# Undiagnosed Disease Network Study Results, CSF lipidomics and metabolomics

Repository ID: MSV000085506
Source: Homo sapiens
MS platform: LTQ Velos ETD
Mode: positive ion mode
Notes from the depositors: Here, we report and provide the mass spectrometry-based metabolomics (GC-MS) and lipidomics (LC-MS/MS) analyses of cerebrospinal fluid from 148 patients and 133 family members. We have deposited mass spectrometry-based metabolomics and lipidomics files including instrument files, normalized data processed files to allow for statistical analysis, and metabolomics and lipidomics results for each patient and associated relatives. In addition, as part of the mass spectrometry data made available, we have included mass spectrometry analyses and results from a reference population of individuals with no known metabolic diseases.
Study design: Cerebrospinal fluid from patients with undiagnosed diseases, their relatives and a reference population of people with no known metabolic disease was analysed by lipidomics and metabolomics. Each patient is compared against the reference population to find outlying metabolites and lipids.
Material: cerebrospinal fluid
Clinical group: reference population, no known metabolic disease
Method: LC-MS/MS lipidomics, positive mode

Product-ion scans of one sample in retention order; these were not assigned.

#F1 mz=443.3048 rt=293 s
mass|Int.
92.9453|46
100.9931|50
123.0426|90
189.0314|232
196.9577|140
198.9924|351
214.9686|179
228.7556|46
232.1093|98
232.9813|60
237.0700|39
245.0951|116
251.1249|51
255.1206|56
275.1090|133
311.1460|42
325.9548|40
341.6934|53
387.0156|79
407.1094|64
443.2993|999

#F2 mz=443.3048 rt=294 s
mass|Int.
117.0828|991
181.2099|28
196.8701|20
237.1299|24
253.1630|22
255.1438|32
311.1772|32
313.1958|39
369.3093|31
383.1598|69
383.9988|61
385.2044|999
386.9901|133
397.3373|42
400.2120|25
401.3380|24
407.2124|95
411.3430|22
425.2230|189
426.2665|64
433.8987|35

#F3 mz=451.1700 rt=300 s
mass|Int.
165.0316|98
175.0158|29
231.0788|45
313.1208|28
321.0295|33
331.1313|667
339.0404|101
369.1837|63
377.0927|288
387.1944|628
395.1027|999
433.1550|534
451.1651|745

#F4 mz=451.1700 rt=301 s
mass|Int.
331.1226|46
377.0839|26
387.1796|626
393.1348|21
394.3018|119
395.1095|999
433.1245|527

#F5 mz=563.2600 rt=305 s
mass|Int.
235.1255|57
376.7539|104
405.3579|66
425.3066|87
443.2836|63
453.9591|84
471.0444|99
475.3170|59
477.4449|86
486.5801|58
488.6614|61
489.5033|89
490.4634|71
491.3166|76
492.6531|65
496.1331|408
497.1779|663
502.5008|117
503.2232|216
504.2509|70
505.2527|156
507.1782|999
509.7689|170
512.8604|305
517.0905|810
518.0045|68
519.2103|63
527.3017|107
528.1953|57
531.1225|59
537.1821|67
545.1149|481
546.3143|146
551.1530|73
553.7691|72
554.5195|156

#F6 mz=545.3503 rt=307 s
mass|Int.
347.2652|28
364.1311|26
444.1696|22
445.0510|62
463.1690|27
472.8417|84
478.3010|999
479.0549|108
482.6613|22
484.8841|41
487.9388|113
489.0764|97
495.2819|23
498.7906|90
527.3031|30
533.8434|45
536.3640|22
539.4999|117

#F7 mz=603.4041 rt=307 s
mass|Int.
102.0675|288
103.0389|812
103.0757|62
113.0606|27
117.0909|69
124.0809|196
131.0704|116
133.0862|999
134.0895|56
146.0942|84
147.0652|92
155.0997|84
163.0971|22
168.1077|33
175.0968|66
177.1125|312
199.1240|24
221.1384|53
235.1177|32

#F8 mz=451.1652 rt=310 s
mass|Int.
331.1463|38
387.1841|536
395.0861|999
395.8073|39
433.1687|482

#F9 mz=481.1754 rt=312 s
mass|Int.
165.0315|68
181.0265|95
189.0317|36
195.0423|404
245.0944|95
283.1099|29
313.1208|94
369.0508|120
369.1834|109
425.1137|999
481.1761|342

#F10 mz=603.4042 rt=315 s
mass|Int.
92.0677|73
102.0675|245
103.0390|718
124.0806|134
131.0707|76
133.0863|999
136.1225|59
146.0939|95
155.1007|84
168.9709|66
177.1128|313
182.9264|76
189.1495|60
197.0668|65
285.3174|57
323.2854|62
341.7164|54
343.1219|60
351.7119|65
370.1751|70
420.1916|66
429.6707|64
518.7283|60

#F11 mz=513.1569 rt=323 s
mass|Int.
177.0316|41
189.0315|41
213.0084|999
245.0944|51
401.0327|119
457.0956|549
513.1584|59

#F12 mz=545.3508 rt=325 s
mass|Int.
235.0845|21
236.9808|23
243.8238|22
273.1431|53
300.7094|34
355.0826|59
415.4072|26
436.8425|38
444.5356|201
445.3080|104
446.2974|30
451.0039|38
459.1482|107
459.8753|38
472.6898|68
474.0742|52
478.2924|999
479.0487|257
483.5423|29
485.1838|39
487.7166|49
489.0238|119
501.0460|24
502.2523|31
505.5805|37
527.2360|81
528.2500|47
529.9512|46
536.8904|21
540.7609|22

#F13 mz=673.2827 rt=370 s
mass|Int.
198.9927|79
275.0244|20
331.0868|191
387.1498|195
505.0952|258
561.1583|999
617.2205|574
673.2836|95

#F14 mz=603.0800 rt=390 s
mass|Int.
102.0676|226
113.0601|22
117.0913|43
124.0809|170
131.0707|67
133.0863|999
134.0895|59
146.0941|70
155.0994|106
168.1073|33
175.0970|50
177.1126|417
178.1160|28
199.1257|101
221.1390|125
265.1646|33
309.1913|21

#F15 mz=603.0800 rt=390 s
mass|Int.
494.5230|51
503.0056|802
503.8252|66
526.4551|113
532.1410|999

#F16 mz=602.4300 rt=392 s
mass|Int.
102.0673|140
124.0805|126
131.0707|45
133.0863|999
134.0897|40
146.0938|50
147.0318|43
155.0995|79
177.1123|400
199.1263|83
221.1384|131
309.9515|37
412.9235|36
561.7505|46
595.6226|48

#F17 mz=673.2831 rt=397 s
mass|Int.
198.9929|82
331.0871|222
349.0978|22
387.1502|204
449.0334|21
505.0957|271
561.1588|999
617.2211|551
673.2844|86

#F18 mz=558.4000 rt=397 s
mass|Int.
102.0676|195
111.0728|27
117.0912|32
124.0808|144
131.0703|57
133.0862|999
146.0940|70
155.0993|86
168.1063|25
175.0964|49
177.1124|405
199.1256|82
221.1386|109
265.1649|28
309.1911|20

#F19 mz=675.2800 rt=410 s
mass|Int.
133.0862|106
177.1125|49
333.0840|45
388.1532|22
389.1468|113
507.0934|77
561.1588|29
562.1620|103
563.1561|662
618.2242|140
619.2188|999
675.2827|397

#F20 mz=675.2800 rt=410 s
mass|Int.
560.3651|21
563.1312|68
568.8321|296
618.4036|162
619.1934|999

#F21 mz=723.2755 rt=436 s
mass|Int.
310.9460|26
367.0257|228
423.0590|86
437.0909|188
611.0758|43
667.1569|999
705.4457|34

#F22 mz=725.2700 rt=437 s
mass|Int.
189.0316|82
245.0945|189
250.9825|49
311.0009|74
312.0044|38
312.9979|349
367.0639|167
368.0671|145
369.0607|999
383.0767|108
425.1235|46
437.1421|81
438.1461|108
439.1393|661
613.1490|54
669.2115|84
725.2746|39

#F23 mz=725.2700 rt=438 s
mass|Int.
312.9839|26
367.0562|22
368.1362|31
369.0346|210
425.0789|91
438.1546|29
439.1162|194
613.1102|55
667.0637|25
668.3354|195
669.1912|999
708.4395|22

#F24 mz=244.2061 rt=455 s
mass|Int.
123.1245|60
129.0333|63
169.1565|106
172.1364|52
185.1638|56
202.0172|47
226.1650|999
227.1156|517

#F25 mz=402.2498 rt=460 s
mass|Int.
88.1189|48
192.0279|999
193.0367|65
283.2797|327
329.3208|30
339.1265|43
342.2212|79
343.2065|95
344.2155|25
345.7814|33
359.2448|38
360.2078|30
367.2398|96
384.3983|199
385.2096|402

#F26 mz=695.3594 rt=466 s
mass|Int.
415.2870|24
456.1548|21
626.0991|28
635.3907|31
637.2576|999
638.3671|124
639.3294|44
651.3475|23
652.4332|108
653.5862|29
654.3251|24
656.5729|141
657.4110|96
658.5331|81
659.3015|455
660.2822|152
677.4875|33
678.3923|41
679.4335|48
686.4920|641
687.4794|455
688.2654|129
689.1146|26

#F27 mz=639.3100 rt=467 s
mass|Int.
337.0245|32
338.0284|27
339.0296|21
393.0878|43
394.0909|84
395.0928|73
470.1218|22
471.1248|26
525.1786|24
526.1846|149
527.1873|302
582.2479|246
583.2502|999
639.3137|148

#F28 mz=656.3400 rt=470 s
mass|Int.
506.3582|57
534.3049|24
599.3672|23
600.3628|80
638.5105|54
639.3949|999
640.1151|22

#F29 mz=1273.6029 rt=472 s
mass|Int.
91.9432|31
100.1222|38
108.9124|38
141.1241|42
161.9380|39
200.7628|37
272.8154|50
304.1570|41
393.0876|107
411.1645|47
525.1871|202
526.1845|48
581.2437|999
590.2351|45
637.3067|261
665.0740|35
665.1716|37
1163.5770|55

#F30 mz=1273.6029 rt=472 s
mass|Int.
525.2076|120
581.2704|364
637.3470|999
